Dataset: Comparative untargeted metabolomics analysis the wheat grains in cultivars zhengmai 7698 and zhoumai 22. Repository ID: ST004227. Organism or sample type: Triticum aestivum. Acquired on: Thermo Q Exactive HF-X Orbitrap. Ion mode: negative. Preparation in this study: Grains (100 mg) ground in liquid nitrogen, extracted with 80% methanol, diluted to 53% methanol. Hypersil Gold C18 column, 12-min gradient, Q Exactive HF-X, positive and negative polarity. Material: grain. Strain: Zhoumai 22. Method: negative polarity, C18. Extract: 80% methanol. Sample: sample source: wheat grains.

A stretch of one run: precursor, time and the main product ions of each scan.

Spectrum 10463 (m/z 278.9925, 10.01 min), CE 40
strong (>30%): 279.2331
weak (<5%): 279.1636 279.1845 279.2009

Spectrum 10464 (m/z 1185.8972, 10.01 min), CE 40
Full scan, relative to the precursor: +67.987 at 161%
strong (>30%): 279.2333 581.4561
medium (5-30%): 301.0031 883.6942
weak (<5%): 167.8426 300.9614 383.2145 710.2280

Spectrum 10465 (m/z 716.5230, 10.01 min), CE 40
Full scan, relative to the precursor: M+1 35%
strong (>30%): 255.2330 716.5230
medium (5-30%): 78.9587 152.9967 221.7564 300.9760
weak (<5%): 50.0324 51.9761 221.8777 301.0356

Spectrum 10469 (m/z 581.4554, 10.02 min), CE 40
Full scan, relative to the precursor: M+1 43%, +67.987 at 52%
strong (>30%): 279.2330 581.4556

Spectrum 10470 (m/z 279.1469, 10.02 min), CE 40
strong (>30%): 279.2331
weak (<5%): 279.1634 279.1846 279.2007

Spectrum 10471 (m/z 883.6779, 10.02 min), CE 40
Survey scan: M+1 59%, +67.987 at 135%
strong (>30%): 279.2328 581.4557
medium (5-30%): 300.9629 301.0064 711.1854
weak (<5%): 241.7482 276.7456 508.5400 570.6949

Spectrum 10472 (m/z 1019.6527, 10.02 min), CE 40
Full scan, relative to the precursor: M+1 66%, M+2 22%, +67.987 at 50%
strong (>30%): 279.2330 347.2202 581.4546
medium (5-30%): 112.9854 300.9688 301.0122 415.2138 649.4508 713.8509
weak (<5%): 275.7376

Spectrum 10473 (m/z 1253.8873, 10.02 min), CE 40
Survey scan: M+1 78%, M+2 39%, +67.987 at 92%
strong (>30%): 279.2331 581.4558
medium (5-30%): 300.9995 347.2201 883.6788
weak (<5%): 279.2680 300.9308 649.4434 953.0255 1131.4475

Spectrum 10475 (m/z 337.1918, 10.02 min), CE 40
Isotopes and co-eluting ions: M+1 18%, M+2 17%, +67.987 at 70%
strong (>30%): 279.2328 337.1922
medium (5-30%): 96.9588 300.9974
weak (<5%): 112.8930 116.9953 204.2115 228.9915 297.0014 316.9892

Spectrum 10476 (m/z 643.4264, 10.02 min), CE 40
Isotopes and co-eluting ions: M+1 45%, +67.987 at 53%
strong (>30%): 643.4240
medium (5-30%): 99.9246 279.2328
weak (<5%): 100.9250 221.7460 221.7669 300.9751 301.0256 362.1588 363.1609

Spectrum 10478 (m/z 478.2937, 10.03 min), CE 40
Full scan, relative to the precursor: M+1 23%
strong (>30%): 78.9579 478.2939
medium (5-30%): 96.9692 152.9950 171.0056 300.9853 410.1922
weak (<5%): 85.9457 346.3622 404.2638

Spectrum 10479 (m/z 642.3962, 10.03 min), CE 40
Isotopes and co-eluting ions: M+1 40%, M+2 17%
strong (>30%): 99.9246 362.1558 642.3946
medium (5-30%): 100.9336 113.0521 115.9205 279.2362 300.9694 301.0113 395.1593

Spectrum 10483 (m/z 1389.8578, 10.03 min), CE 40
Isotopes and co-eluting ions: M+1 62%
strong (>30%): 279.2329 300.9823 347.2202 581.4583
medium (5-30%): 187.7987 252.9219 649.4500 709.9634 710.0831 951.6668

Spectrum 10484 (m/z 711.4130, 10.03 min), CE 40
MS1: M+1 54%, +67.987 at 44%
strong (>30%): 301.0020 409.1902 643.4355
medium (5-30%): 80.0642 91.8891 279.2366 311.9883

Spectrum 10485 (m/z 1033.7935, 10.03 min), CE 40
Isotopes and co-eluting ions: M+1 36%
strong (>30%): 279.2330 300.9999 709.8630
medium (5-30%): 709.7391 951.0042

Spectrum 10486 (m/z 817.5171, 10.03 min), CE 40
strong (>30%): 80.9647 279.2328 280.2412 300.9918
medium (5-30%): 80.9598 196.2440 275.0426 281.2454 418.4197 809.6256

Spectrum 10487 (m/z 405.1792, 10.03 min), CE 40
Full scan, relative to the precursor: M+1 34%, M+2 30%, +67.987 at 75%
strong (>30%): 102.9556 337.1923
medium (5-30%): 78.9584 88.9996 221.7607 279.2362 300.9822 385.0006

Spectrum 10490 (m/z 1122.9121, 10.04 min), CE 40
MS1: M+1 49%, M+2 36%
strong (>30%): 300.9980
medium (5-30%): 108.9977 300.9067 300.9479 711.5162 713.6371 842.6888 913.2952

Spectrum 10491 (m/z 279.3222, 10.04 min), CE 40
strong (>30%): 279.2328
weak (<5%): 279.1469 279.1628 279.1844 279.2008

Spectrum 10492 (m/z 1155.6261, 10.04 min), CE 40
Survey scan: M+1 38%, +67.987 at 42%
strong (>30%): 279.2323 300.9705 301.0147 347.2229 581.4660 710.4218
medium (5-30%): 450.7698 658.3866 851.0876

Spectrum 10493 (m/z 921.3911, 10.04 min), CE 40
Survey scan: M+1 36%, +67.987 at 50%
strong (>30%): 214.1799
medium (5-30%): 123.9165 214.2057 279.2361 300.9752 441.7798 663.7324

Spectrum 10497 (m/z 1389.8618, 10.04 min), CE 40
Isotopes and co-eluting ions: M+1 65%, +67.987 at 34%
strong (>30%): 279.2333 300.9901 347.2198 581.4583
medium (5-30%): 158.8528 217.9501 349.7047

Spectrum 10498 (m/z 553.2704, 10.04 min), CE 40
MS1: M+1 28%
strong (>30%): 485.2825
medium (5-30%): 78.9585 112.9857 221.7576 255.2363 300.9912 349.2298
weak (<5%): 98.0369 166.0984 406.9419

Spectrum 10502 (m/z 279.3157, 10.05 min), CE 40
strong (>30%): 261.2267

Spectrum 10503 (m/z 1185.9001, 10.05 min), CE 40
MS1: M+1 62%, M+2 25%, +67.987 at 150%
strong (>30%): 279.2328 581.4561
medium (5-30%): 215.1464 301.0047
weak (<5%): 215.1214 279.2008 338.8933 438.1360 440.3768 543.9321

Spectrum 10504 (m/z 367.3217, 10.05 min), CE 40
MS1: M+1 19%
strong (>30%): 367.3226
medium (5-30%): 59.0126 299.2591 300.9805 349.3129
weak (<5%): 108.9907 205.1622 225.1895 241.1830 323.2997

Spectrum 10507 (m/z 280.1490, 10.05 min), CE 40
strong (>30%): 262.2278

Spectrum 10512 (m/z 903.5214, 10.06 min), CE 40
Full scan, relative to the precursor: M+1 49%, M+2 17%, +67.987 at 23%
strong (>30%): 300.9530 301.0029
medium (5-30%): 315.3757 382.8955 710.0219

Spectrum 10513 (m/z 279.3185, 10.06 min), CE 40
strong (>30%): 215.7642

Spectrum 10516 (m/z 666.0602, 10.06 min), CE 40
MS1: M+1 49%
strong (>30%): 214.0246
medium (5-30%): 50.0169 55.0715 184.0409 301.0030 666.0574

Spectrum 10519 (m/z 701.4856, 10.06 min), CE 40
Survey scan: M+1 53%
strong (>30%): 214.0718 214.0977
medium (5-30%): 201.0373 271.8149 300.9757 422.4549

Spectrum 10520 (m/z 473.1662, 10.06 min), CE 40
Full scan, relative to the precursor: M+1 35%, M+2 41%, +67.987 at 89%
strong (>30%): 102.9557 214.0431 214.0813 337.1914
medium (5-30%): 214.0094 214.1205 221.7556 279.2356 300.9795 429.3407

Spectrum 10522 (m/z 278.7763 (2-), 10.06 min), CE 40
strong (>30%): 217.6420
medium (5-30%): 50.6322 62.3813 71.0373 71.8363 84.8516 91.1110 300.9865 365.7336 448.4809

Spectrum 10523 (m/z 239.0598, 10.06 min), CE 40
strong (>30%): 102.9557 223.0281
medium (5-30%): 74.9897 91.0216 112.9858
weak (<5%): 149.0110 178.9939 190.9945 218.9891 239.0616

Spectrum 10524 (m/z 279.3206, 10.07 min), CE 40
strong (>30%): 215.9497
medium (5-30%): 261.2254

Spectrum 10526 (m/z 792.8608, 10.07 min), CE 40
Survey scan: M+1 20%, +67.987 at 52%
strong (>30%): 300.9910
medium (5-30%): 69.9947 359.7834 498.6825 604.9893 656.1864 710.2322

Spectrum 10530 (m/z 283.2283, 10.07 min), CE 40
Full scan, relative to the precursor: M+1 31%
strong (>30%): 214.8145 283.2317
medium (5-30%): 194.9889 214.8414 216.9913 222.9818 242.9888 262.9974
weak (<5%): 133.8499 166.9943

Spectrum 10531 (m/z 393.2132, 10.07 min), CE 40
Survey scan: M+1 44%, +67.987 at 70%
strong (>30%): 393.2137
medium (5-30%): 214.8183 221.7520 255.2364 277.2207 279.2327 300.9708 325.2786 337.2228 365.2185

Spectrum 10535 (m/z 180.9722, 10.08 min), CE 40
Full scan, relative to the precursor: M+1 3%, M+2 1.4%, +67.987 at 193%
strong (>30%): 112.9845
weak (<5%): 59.0132 71.0133 84.9903 89.0232 101.0233 149.0102 166.0283

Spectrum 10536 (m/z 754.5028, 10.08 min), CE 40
strong (>30%): 78.9579 152.9952 279.2321 300.9682 301.0115
medium (5-30%): 61.0917 129.1606 529.3149 711.1190 754.5043

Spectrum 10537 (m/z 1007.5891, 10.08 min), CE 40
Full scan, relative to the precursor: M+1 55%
strong (>30%): 279.2338 300.9887 715.0921
medium (5-30%): 83.0132 149.0975 184.0934 221.1200 255.2367 545.3801 792.5858

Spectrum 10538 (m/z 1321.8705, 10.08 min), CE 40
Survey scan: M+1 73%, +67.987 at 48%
strong (>30%): 279.2318 301.0050 347.2178 581.4559 713.6967
medium (5-30%): 99.0752 102.0177 300.9622 649.4449

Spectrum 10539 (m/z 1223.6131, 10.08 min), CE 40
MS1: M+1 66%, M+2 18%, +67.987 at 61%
strong (>30%): 279.2324 300.9654 301.0055 334.7126 347.2216 1134.3815
medium (5-30%): 95.9190 221.2642

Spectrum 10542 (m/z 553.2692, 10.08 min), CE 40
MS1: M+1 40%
strong (>30%): 112.9847 485.2820
medium (5-30%): 114.9898 221.7455 221.7676 255.2360 279.2356 281.2417 300.9812 349.2318

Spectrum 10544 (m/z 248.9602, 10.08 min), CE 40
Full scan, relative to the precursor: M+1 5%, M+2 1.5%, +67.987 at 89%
strong (>30%): 112.9845
medium (5-30%): 214.0076
weak (<5%): 180.9720

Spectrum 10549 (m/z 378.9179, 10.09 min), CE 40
strong (>30%): 99.9246 116.9273 146.9600 174.9552
medium (5-30%): 114.0560 115.9195 242.9438 300.9946
weak (<5%): 100.9332 118.9660

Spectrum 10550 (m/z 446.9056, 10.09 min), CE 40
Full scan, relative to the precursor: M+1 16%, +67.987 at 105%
strong (>30%): 146.9603 174.9553 242.9432
medium (5-30%): 114.0563 300.9810
weak (<5%): 151.8150 211.1393 244.2519

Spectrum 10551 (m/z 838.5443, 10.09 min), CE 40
strong (>30%): 78.9582 216.3220 216.3481 301.0023
medium (5-30%): 103.7510 125.0038 165.6553 174.6541 176.6672 275.4065

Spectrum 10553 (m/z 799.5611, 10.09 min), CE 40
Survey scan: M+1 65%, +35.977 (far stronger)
strong (>30%): 91.0343 221.7496 221.7726 300.9485 301.0051 709.6400

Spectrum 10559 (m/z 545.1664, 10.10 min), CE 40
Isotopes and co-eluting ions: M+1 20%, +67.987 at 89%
strong (>30%): 146.9602 174.9554 301.0025 409.1903
medium (5-30%): 146.9482 152.9956 160.9775 242.9448 300.9611 477.1788

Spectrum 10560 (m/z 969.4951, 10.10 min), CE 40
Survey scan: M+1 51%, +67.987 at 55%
strong (>30%): 300.9631 301.0068 710.9591
medium (5-30%): 159.1626 245.0461 351.9295

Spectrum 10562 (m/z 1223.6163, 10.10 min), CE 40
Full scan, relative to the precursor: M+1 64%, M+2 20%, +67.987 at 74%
strong (>30%): 279.2315 300.9988 710.3856
medium (5-30%): 171.0601 196.9040 203.0663 347.2205 401.2464 710.2652 898.6095

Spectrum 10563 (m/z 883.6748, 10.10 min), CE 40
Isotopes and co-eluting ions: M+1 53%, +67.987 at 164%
strong (>30%): 300.9749 301.0155 581.4653 710.7603
medium (5-30%): 73.0178 279.2374 720.7242 754.5817

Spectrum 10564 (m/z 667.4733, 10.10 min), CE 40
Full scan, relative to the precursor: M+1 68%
strong (>30%): 115.9202 221.7477 275.9204 300.9756 301.0308 304.8117 585.3129

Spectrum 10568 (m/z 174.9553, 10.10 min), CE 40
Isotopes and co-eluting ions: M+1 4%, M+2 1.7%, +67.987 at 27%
strong (>30%): 118.9652 146.9603
medium (5-30%): 160.9760 174.9555
weak (<5%): 102.9701 132.9810 146.9878

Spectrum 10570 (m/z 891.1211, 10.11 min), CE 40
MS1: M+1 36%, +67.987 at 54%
strong (>30%): 213.9222 213.9484
medium (5-30%): 134.9069 300.9713 301.0114 409.8839 469.7816 677.6533

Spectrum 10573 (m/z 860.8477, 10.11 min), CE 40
strong (>30%): 78.9579 152.9950 241.0116 279.2334 280.2369 281.2485 282.2527 300.9871
medium (5-30%): 96.9695 710.7051

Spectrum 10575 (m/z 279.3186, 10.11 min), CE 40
strong (>30%): 279.2332
weak (<5%): 279.1436 279.1644 279.1853 279.2009

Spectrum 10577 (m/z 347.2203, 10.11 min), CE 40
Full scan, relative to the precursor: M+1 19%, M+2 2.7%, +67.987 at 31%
strong (>30%): 279.2330 347.2205
weak (<5%): 300.9821

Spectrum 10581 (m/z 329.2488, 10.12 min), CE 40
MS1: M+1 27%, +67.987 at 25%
strong (>30%): 329.2490
medium (5-30%): 285.2584 300.9880
weak (<5%): 59.0130 90.9327 146.9235 192.9308 240.9919 268.9882 288.9923

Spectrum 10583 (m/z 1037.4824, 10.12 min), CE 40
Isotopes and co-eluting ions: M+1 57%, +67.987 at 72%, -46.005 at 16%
strong (>30%): 300.9621 301.0053 710.5366 833.5337
medium (5-30%): 78.9581 106.9795 161.0772 241.0140 279.2357 935.0570

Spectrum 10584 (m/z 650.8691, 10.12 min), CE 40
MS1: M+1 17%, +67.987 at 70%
strong (>30%): 174.9581 280.2404 300.9713 301.0107 347.2224 358.9449 403.4040

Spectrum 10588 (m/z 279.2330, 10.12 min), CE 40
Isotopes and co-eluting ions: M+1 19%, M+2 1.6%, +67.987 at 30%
strong (>30%): 279.2331
weak (<5%): 279.1629 279.1820 279.2007

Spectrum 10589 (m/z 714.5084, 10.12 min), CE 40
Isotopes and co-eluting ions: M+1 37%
strong (>30%): 78.9580 152.9948 255.2331 300.9842 714.5117
medium (5-30%): 203.2123 279.2367 669.7308 710.5842 710.7000

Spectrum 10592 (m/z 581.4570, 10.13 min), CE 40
strong (>30%): 213.8202 213.8466 279.2333 535.5211 581.4570
medium (5-30%): 104.9536 112.9854 240.9322 297.2952 300.9997

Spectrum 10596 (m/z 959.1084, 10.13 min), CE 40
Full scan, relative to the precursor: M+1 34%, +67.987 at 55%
strong (>30%): 300.9702 301.0135 712.7407
medium (5-30%): 75.9227 98.1224 147.8561 251.3040 472.9831 650.1793

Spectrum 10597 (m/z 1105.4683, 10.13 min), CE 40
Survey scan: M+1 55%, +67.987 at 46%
strong (>30%): 221.7511 300.9919
medium (5-30%): 147.0228 300.9338 301.0480 395.7960 522.2477 712.8018 806.7874 1021.7804

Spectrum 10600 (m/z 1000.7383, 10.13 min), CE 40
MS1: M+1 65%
strong (>30%): 279.2332 1000.7410
medium (5-30%): 78.9579 152.9963 300.9665 301.0083 709.8881
weak (<5%): 96.9688 100.0968 640.6136

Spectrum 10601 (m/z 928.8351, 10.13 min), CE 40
strong (>30%): 214.2214
medium (5-30%): 64.3527 64.8124 87.4647 152.7024 255.6554 301.0009 324.1196

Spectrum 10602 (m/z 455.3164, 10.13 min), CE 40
strong (>30%): 112.9847 411.3278 455.3219
medium (5-30%): 109.0660 114.9901 180.9743 248.9630 250.9691 301.0038 395.3005

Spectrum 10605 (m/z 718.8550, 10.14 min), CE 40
strong (>30%): 78.9584 255.2357 256.2396 301.0059 711.2861
medium (5-30%): 83.9766 122.9993 149.0223 518.0509 711.1623

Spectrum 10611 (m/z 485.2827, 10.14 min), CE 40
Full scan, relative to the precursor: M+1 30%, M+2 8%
strong (>30%): 485.2828
medium (5-30%): 111.0805 255.2331
weak (<5%): 53.9197 62.9629 173.0836 229.1112 247.1220 300.9998 469.2556

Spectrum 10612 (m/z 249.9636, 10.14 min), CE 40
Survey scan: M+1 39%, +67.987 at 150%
strong (>30%): 112.9845 113.9879
medium (5-30%): 181.9775
weak (<5%): 111.0666 180.9753 229.9966

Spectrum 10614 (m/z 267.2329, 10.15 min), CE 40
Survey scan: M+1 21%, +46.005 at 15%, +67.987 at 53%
strong (>30%): 267.2332
medium (5-30%): 214.7593
weak (<5%): 98.9556 115.9207 130.9440 178.9939 206.9895 216.9922 226.9959 247.0017

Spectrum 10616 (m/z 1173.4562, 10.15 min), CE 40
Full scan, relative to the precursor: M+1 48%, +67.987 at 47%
strong (>30%): 300.9709 301.0126 710.0368
medium (5-30%): 209.9540 371.7162 428.1847 435.7139 443.8866 575.7214

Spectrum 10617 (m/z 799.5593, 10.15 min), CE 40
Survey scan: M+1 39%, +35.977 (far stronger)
strong (>30%): 300.9607 301.0034 362.2156
medium (5-30%): 184.1759 187.0467 310.9542

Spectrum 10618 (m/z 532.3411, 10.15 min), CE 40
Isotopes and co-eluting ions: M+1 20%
strong (>30%): 215.1991 307.2644 532.3417
medium (5-30%): 78.9579 224.0715 300.9790
weak (<5%): 157.0992 215.1783

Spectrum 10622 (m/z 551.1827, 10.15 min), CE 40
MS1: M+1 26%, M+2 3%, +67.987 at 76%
strong (>30%): 112.9846 279.2331 347.2203
medium (5-30%): 180.9753 215.9913 216.0179 248.9632 255.2363 301.0001 483.2705

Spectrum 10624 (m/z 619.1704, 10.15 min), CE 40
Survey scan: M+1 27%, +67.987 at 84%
strong (>30%): 78.9587 112.9857 279.2347 300.9736 301.0160 347.2266
medium (5-30%): 68.8847 134.8618 419.1389 507.1213

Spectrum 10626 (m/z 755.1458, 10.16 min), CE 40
strong (>30%): 78.9586 152.9958 279.2336 300.9955
medium (5-30%): 89.9195 94.9910 112.9849 117.0265 137.8332

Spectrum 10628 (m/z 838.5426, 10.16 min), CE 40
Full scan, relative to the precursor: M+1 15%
strong (>30%): 78.9582 152.9962 300.9683 301.0107 525.4774 611.5186 806.9110

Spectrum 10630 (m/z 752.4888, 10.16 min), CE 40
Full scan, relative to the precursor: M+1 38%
strong (>30%): 78.9584 120.9605 212.2519 221.7454 221.7666 293.2164 300.9739 301.0238

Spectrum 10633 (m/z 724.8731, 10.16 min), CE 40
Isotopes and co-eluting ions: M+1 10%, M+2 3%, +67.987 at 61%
strong (>30%): 112.9856 300.9700 301.0133 332.9037 671.4993 710.8059
medium (5-30%): 58.9811 62.0599 457.9054 665.2425

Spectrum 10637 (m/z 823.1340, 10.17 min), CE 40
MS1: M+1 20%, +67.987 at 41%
strong (>30%): 69.9769 300.9774 301.0111 673.2263 698.3275

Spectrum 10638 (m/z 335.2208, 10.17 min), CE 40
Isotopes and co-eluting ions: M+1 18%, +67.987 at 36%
strong (>30%): 267.2332 335.2205
medium (5-30%): 115.9204 130.9451 300.9914
weak (<5%): 59.0345 100.9332 266.9904 314.9926

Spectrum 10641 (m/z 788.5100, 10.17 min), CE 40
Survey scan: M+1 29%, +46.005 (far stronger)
strong (>30%): 78.9585 158.9646 221.7416 221.7624 300.9648 301.0175 395.7186 422.7249 487.4684
medium (5-30%): 184.0665

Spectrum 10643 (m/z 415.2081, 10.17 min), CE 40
strong (>30%): 112.9845 214.0101 279.2329 347.2203
medium (5-30%): 152.9963 300.9701 346.9498 369.2830
weak (<5%): 250.9961 279.1995

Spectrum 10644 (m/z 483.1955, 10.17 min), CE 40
strong (>30%): 112.9844 152.9950 255.2329 279.2325 347.2205
medium (5-30%): 78.9584 300.9843 451.2524
weak (<5%): 414.9349 415.2243

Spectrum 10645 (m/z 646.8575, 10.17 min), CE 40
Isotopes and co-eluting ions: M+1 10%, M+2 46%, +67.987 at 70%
strong (>30%): 104.9809 124.8714 190.0000 293.2845 300.9689 301.0039 528.7251 601.2802

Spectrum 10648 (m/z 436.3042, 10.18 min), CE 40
strong (>30%): 78.9578 152.9949
medium (5-30%): 130.0863 153.9983 300.9765 368.3169
weak (<5%): 96.9692 282.2557 301.0188 321.9148

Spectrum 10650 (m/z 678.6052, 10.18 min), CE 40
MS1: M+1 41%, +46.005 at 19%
strong (>30%): 300.9688 301.0118 335.3376 678.6047
medium (5-30%): 644.8988

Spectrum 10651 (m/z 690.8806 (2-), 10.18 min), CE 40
strong (>30%): 214.6497
medium (5-30%): 110.5981 114.7298 125.0954 143.8592 207.4284 300.9940 311.0615 512.6810 1364.9279

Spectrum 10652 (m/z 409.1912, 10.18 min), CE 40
strong (>30%): 78.9579 152.9949 341.3061 409.1965
medium (5-30%): 96.9693 160.9776 221.7574 300.9891
weak (<5%): 295.3036 388.9988

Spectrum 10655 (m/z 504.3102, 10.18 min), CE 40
strong (>30%): 78.9580 152.9949 279.2327 436.2543 504.3107
medium (5-30%): 164.9287 224.0713 300.9754 301.0164 368.3192

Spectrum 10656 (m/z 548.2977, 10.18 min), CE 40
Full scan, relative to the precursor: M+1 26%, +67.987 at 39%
strong (>30%): 283.2644 480.3089
medium (5-30%): 78.9585 196.0393 300.9617 301.0027
weak (<5%): 140.0121 283.7075 421.8260 535.6351

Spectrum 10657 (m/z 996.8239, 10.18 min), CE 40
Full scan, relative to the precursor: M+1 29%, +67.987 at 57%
strong (>30%): 214.9790
medium (5-30%): 147.1326 300.9940 416.3212 555.8510 649.2845

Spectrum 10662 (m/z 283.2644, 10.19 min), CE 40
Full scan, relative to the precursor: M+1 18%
strong (>30%): 283.2679
weak (<5%): 95.0465 171.9452 214.9932 216.9905 223.0036 234.9998 262.9952

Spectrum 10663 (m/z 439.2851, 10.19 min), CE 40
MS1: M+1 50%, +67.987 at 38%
strong (>30%): 439.2849
medium (5-30%): 112.9853 123.0452 135.0444 179.0346 221.7413 221.7634 300.9896 302.1560
weak (<5%): 151.0395

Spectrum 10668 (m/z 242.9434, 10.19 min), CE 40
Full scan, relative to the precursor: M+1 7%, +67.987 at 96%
strong (>30%): 146.9600 174.9551
medium (5-30%): 118.9650 213.9286
weak (<5%): 102.9710 128.9962 160.9781 174.9305 202.9945 223.0021

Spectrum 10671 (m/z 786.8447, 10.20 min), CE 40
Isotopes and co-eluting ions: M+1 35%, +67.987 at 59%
strong (>30%): 214.5889
medium (5-30%): 58.4899 62.4207 72.4110 166.5366 224.7004 301.0026 523.4438 584.3330
